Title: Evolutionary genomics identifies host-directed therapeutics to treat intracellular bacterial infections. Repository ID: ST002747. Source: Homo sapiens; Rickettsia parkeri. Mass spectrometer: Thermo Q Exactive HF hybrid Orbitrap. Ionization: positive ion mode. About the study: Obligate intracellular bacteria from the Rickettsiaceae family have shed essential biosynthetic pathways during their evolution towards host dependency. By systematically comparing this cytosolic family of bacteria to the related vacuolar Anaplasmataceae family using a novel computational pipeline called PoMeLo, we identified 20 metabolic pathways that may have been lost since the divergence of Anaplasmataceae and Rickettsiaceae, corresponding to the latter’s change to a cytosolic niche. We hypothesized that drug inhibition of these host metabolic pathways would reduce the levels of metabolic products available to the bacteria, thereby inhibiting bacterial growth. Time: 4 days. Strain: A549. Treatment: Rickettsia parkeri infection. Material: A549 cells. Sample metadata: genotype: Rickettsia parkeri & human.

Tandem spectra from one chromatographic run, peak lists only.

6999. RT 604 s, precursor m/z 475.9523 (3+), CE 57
527.3242: 1.00, 129.1023: 0.97, 577.8466: 0.84, 627.3823: 0.73, 216.7281: 0.48, 527.8249: 0.42, 173.0919: 0.38, 100.0753: 0.37, 145.0969: 0.36, 627.8826: 0.30, 169.1331: 0.28, 173.1279: 0.28, 475.9531: 0.24, 578.3474: 0.23, 469.9483: 0.19, 254.1497: 0.19, 110.0593: 0.17, 302.6502: 0.15, 157.0964: 0.15, 1149.9071: 0.13, 185.0922: 0.13, 128.1068: 0.12, 1043.7672: 0.11, 127.0867: 0.11, 201.1237: 0.10, 452.9119: 0.10, 768.3556: 0.10, 308.7644: 0.10, 977.6072: 0.09, 130.3910: 0.09

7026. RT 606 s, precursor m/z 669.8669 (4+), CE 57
669.8687: 1.00, 844.1293: 0.45, 843.7917: 0.32, 806.0981: 0.27, 633.5975: 0.24, 844.4517: 0.23, 604.8288: 0.23, 806.4288: 0.22, 633.3464: 0.22, 633.0916: 0.18, 768.7352: 0.12, 576.5645: 0.12, 213.0873: 0.11, 735.4236: 0.10, 806.7667: 0.10, 605.0757: 0.10, 665.6183: 0.09, 2655.8599: 0.09, 844.8002: 0.08, 185.7674: 0.06

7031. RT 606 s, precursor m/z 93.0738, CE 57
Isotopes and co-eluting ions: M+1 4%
93.0743: 1.00

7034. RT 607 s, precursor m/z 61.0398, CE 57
61.0398: 1.00, 50.5306: 0.04, 57.6087: 0.03

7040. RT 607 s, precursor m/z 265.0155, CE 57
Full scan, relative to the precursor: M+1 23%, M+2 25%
218.9837: 1.00, 134.9989: 0.39, 190.9884: 0.31, 162.9940: 0.27, 200.9731: 0.21, 242.0000: 0.21, 153.0095: 0.09, 116.9883: 0.08, 70.0652: 0.08, 172.9785: 0.06, 223.9901: 0.05, 83.9746: 0.03, 84.0807: 0.03, 233.7988: 0.03, 98.9778: 0.03, 62.0022: 0.03, 222.8467: 0.03

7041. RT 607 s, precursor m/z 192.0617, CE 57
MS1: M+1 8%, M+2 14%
128.0193: 1.00, 100.0242: 0.17, 105.0032: 0.15, 86.9927: 0.14, 146.0291: 0.12

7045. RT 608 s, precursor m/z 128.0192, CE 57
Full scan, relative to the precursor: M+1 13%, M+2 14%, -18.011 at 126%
82.0649: 1.00, 118.0347: 0.55, 128.0187: 0.34

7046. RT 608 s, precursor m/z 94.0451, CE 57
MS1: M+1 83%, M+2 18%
71.0291: 1.00, 80.0345: 0.27, 62.0240: 0.12, 83.9717: 0.11, 51.0741: 0.09

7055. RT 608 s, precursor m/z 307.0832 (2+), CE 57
84.0444: 1.00, 130.0497: 0.54, 217.2480: 0.24, 355.0748: 0.18, 56.0496: 0.16, 85.0395: 0.15, 231.0444: 0.14, 76.0217: 0.13, 131.0452: 0.12, 95.5173: 0.12, 302.6425: 0.11, 96.7410: 0.10, 155.2306: 0.10, 332.4614: 0.10, 314.5443: 0.10, 119.0331: 0.09, 51.7746: 0.09

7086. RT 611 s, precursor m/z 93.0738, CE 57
93.0731: 1.00, 64.2740: 0.60, 63.4292: 0.57

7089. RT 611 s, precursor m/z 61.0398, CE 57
61.0398: 1.00, 59.0588: 0.03, 51.1334: 0.02

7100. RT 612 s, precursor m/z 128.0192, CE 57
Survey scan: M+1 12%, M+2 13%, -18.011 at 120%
82.0651: 1.00, 86.0601: 0.48, 83.1121: 0.37, 85.8978: 0.36

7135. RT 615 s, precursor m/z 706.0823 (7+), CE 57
706.0796: 1.00, 788.4221: 0.17, 788.6156: 0.08, 788.2172: 0.06, 699.6612: 0.06, 811.0317: 0.05, 886.3469: 0.05, 764.2177: 0.05, 773.8145: 0.04, 699.7899: 0.04, 1242.2982: 0.04, 756.8137: 0.04, 804.7534: 0.04, 703.6464: 0.04, 3327.6462: 0.04, 788.0269: 0.04, 2220.7034: 0.04, 774.0052: 0.04, 774.4145: 0.03, 764.3829: 0.03, 703.4847: 0.03, 438.8298: 0.03, 774.2122: 0.03, 569.2470: 0.03, 695.7866: 0.03, 511.1442: 0.03, 701.2189: 0.03, 567.2410: 0.03, 367.1274: 0.03

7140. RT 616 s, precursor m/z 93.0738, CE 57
59.4395: 1.00, 93.0739: 0.99

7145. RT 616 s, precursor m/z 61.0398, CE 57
61.0398: 1.00, 55.8995: 0.03

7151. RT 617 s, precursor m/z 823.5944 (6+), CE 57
823.5920: 1.00, 820.5908: 0.05, 816.2610: 0.03, 820.9187: 0.02, 821.2632: 0.02, 813.9190: 0.02, 806.0865: 0.02, 985.5104: 0.02, 820.4219: 0.02, 816.1035: 0.02, 887.9520: 0.02, 806.2562: 0.01, 818.4279: 0.01, 917.0630: 0.01, 818.0869: 0.01, 569.2527: 0.01, 2318.5518: 0.01, 344.1281: 0.01, 916.8691: 0.01, 820.2540: 0.01, 820.7529: 0.01, 829.4588: 0.01, 392.0214: 0.01

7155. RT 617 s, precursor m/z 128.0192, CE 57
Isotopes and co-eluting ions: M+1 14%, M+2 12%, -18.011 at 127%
82.0650: 1.00, 55.0543: 0.63, 93.0005: 0.36

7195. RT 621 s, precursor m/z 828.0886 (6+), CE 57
828.0859: 1.00, 825.0810: 0.05, 816.0784: 0.05, 825.4155: 0.05, 826.4211: 0.04, 810.5763: 0.04, 344.1281: 0.03, 825.7439: 0.03, 810.7428: 0.03, 745.3793: 0.03, 993.4970: 0.03, 824.9175: 0.03, 820.7453: 0.03, 826.1868: 0.03, 774.1429: 0.03, 823.0727: 0.03, 820.9164: 0.03, 818.2548: 0.03, 906.3098: 0.03, 935.9597: 0.02, 825.2461: 0.02, 830.9001: 0.02, 813.2250: 0.02, 745.6282: 0.02, 745.8767: 0.02, 355.1545: 0.02, 515.1026: 0.02, 362.4805: 0.02

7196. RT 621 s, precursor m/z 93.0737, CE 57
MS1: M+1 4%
84.8772: 1.00, 78.8916: 0.86, 73.8932: 0.83, 69.9806: 0.78, 82.9131: 0.75, 74.9632: 0.69

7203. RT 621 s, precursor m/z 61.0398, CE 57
61.0398: 1.00, 56.6221: 0.02

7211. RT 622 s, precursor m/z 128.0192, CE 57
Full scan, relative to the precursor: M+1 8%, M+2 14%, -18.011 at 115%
82.0651: 1.00, 86.0599: 0.64, 126.0475: 0.50, 73.0915: 0.49, 55.0544: 0.44

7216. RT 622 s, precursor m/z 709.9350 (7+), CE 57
810.5779: 1.00, 810.7493: 0.71, 655.7505: 0.56, 830.9041: 0.55, 707.5046: 0.53, 709.9323: 0.48, 655.5438: 0.44, 661.3468: 0.43, 810.4067: 0.42, 831.4015: 0.41, 661.5451: 0.40, 656.1459: 0.35, 707.3577: 0.35, 655.9492: 0.26, 810.9233: 0.26, 807.7456: 0.25, 707.2232: 0.24, 707.6395: 0.22, 657.9398: 0.21, 807.5782: 0.19, 661.1411: 0.19, 807.9077: 0.18, 789.2379: 0.18, 826.6754: 0.17, 694.9208: 0.16, 789.4036: 0.15, 789.0736: 0.15, 788.9139: 0.13, 805.7426: 0.13, 676.6298: 0.13, 656.5421: 0.13, 3466.8938: 0.13, 803.4136: 0.12, 515.4919: 0.09

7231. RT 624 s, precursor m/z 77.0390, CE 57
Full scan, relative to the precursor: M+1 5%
51.0232: 1.00, 77.0384: 0.36, 53.0389: 0.20, 50.0155: 0.19, 50.4493: 0.06

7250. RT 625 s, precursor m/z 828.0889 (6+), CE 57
828.0840: 1.00, 825.0793: 0.03, 825.2504: 0.03, 825.4194: 0.03, 824.9023: 0.03, 816.0841: 0.02, 820.9200: 0.02, 993.5020: 0.02, 825.5816: 0.02, 810.7506: 0.02, 826.4262: 0.02, 810.4138: 0.02, 820.4162: 0.02, 810.5783: 0.02, 935.2651: 0.02, 773.6390: 0.02, 936.4778: 0.02, 818.4081: 0.01, 830.9033: 0.01, 773.8954: 0.01, 826.1666: 0.01, 810.9068: 0.01, 344.1260: 0.01, 745.6340: 0.01, 774.1512: 0.01, 919.4634: 0.01, 818.7555: 0.01, 831.4133: 0.01, 815.4115: 0.01, 2955.9883: 0.01, 761.6171: 0.01, 935.4576: 0.01, 745.1384: 0.01, 792.4090: 0.01, 792.8230: 0.01, 679.9997: 0.01

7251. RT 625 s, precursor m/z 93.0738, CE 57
89.6711: 1.00

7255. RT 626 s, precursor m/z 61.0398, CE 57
61.0398: 1.00, 50.8137: 0.03, 51.1785: 0.03

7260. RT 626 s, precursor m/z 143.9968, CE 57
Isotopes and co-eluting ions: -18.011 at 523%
73.0284: 1.00, 98.0961: 0.80, 116.9716: 0.76, 98.0600: 0.75, 84.9598: 0.74

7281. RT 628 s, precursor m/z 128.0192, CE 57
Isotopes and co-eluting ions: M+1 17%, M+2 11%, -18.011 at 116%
82.0650: 1.00, 55.0544: 0.38, 116.9625: 0.35

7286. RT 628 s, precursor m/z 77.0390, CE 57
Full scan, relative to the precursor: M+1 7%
51.0232: 1.00, 77.0385: 0.29, 53.0389: 0.18, 50.0155: 0.16, 60.5236: 0.06, 59.4644: 0.06, 65.4441: 0.05

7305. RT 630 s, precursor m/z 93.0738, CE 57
59.2004: 1.00
